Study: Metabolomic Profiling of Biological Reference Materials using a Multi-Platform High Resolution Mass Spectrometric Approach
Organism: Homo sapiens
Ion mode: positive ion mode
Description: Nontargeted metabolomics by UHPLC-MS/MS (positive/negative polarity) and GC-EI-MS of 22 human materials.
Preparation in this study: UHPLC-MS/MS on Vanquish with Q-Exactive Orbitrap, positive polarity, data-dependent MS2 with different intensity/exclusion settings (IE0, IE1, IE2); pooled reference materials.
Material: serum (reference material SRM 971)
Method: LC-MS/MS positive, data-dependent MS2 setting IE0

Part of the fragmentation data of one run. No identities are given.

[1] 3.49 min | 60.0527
strong (>30%): 60.0528
weak (<5%): 54.0060 56.0722

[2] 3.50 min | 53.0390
strong (>30%): 53.0389
medium (5-30%): 51.0233
weak (<5%): 50.0155

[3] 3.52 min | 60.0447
strong (>30%): 60.0447
weak (<5%): 54.0059

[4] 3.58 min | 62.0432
strong (>30%): 62.0433
medium (5-30%): 59.5214

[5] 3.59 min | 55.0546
strong (>30%): 53.0389 55.0546
medium (5-30%): 53.0026
weak (<5%): 51.0233

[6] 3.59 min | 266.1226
strong (>30%): 156.9974 199.0447 241.0911 243.1068
medium (5-30%): 142.9820 185.0287 197.0290 266.1248
weak (<5%): 74.9894 90.0521 113.9523 190.8794

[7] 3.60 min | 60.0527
strong (>30%): 60.0528
weak (<5%): 54.0060

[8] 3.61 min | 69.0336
strong (>30%): 69.0336
medium (5-30%): 53.0026

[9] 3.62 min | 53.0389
strong (>30%): 53.0389
medium (5-30%): 51.0233
weak (<5%): 50.0154

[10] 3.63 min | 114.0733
strong (>30%): 72.9372 90.9477
medium (5-30%): 72.0809 73.0468 91.0573 108.9583
weak (<5%): 55.9346 68.0496 72.0444 86.0599 86.0711

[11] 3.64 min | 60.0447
strong (>30%): 60.0447
weak (<5%): 54.0059

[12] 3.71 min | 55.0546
strong (>30%): 53.0390 55.0546
medium (5-30%): 53.0026
weak (<5%): 51.0233
